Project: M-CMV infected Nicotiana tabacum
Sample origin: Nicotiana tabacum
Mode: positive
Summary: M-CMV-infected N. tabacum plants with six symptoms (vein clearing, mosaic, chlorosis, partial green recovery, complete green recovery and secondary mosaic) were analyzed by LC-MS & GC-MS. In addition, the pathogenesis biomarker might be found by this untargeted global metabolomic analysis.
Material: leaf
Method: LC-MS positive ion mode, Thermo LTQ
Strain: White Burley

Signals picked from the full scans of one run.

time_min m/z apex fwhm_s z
5.97 961.8 1.0e5 3 1
5.98 797.8 1.6e6 5 1
5.99 791.8 5.7e5 3 -
5.99 774.8 7.7e4 3 1
5.99 613.7 1.4e5 3 1
6.00 792.4 3.5e6 3 1
6.00 391.2 2.2e5 2 1
6.01 775.5 7.3e4 4 -
6.02 388.1 1.0e5 2 1
6.03 714.4 5.7e5 3 1
6.04 376.2 4.2e5 2 1
6.04 739.0 1.5e5 2 1
6.04 381.5 1.4e5 2 1
6.04 736.8 2.6e5 3 1
6.11 411.7 7.5e5 3 1
6.11 394.6 6.3e5 4 -
6.11 810.3 5.5e5 2 -
6.11 801.8 1.1e5 6 -
6.12 395.2 5.4e6 2 1
6.12 811.2 3.1e6 2 1
6.12 417.5 4.3e5 3 1
6.12 803.0 3.4e5 2 -
6.12 826.9 1.1e5 2 1
6.13 714.4 4.3e5 3 1
6.13 411.0 3.5e5 3 -
6.13 803.8 3.1e5 3 -
6.13 409.8 1.3e5 4 -
6.13 808.9 8.0e4 3 -
6.15 610.5 4.3e5 6 1
6.15 613.7 7.3e4 3 1
6.17 608.5 4.7e5 4 1
6.17 96.1 2.4e5 8 -
6.17 628.3 9.3e4 7 1
6.17 967.9 8.3e4 5 1
6.18 701.5 2.9e5 10 1
6.20 699.8 1.3e5 9 -
6.21 634.5 2.4e5 5 1
6.21 626.4 1.6e5 4 1
6.23 594.3 2.0e5 4 1
6.24 773.8 2.1e5 4 1
6.24 742.4 1.5e5 2 1
6.25 768.4 4.3e5 5 1
6.25 96.1 2.1e5 4 -
6.27 160.9 1.3e5 15 -
6.27 885.7 9.6e4 12 1
6.27 780.7 6.4e5 3 1
6.29 186.8 1.2e5 6 -
6.30 880.2 1.5e5 9 -
6.31 198.9 1.1e5 16 -
6.33 96.7 2.7e6 17 1
6.34 93.0 9.2e4 20 -
6.36 105.8 9.5e4 17 -
6.39 95.6 2.4e5 10 -
6.40 195.9 3.0e5 23 -
6.40 196.9 7.5e4 25 -
6.41 304.1 1.0e5 50 -
6.42 180.1 8.7e4 42 -
6.46 198.0 1.2e5 31 -
6.52 95.7 2.2e5 7 -
6.64 195.2 8.5e4 20 -
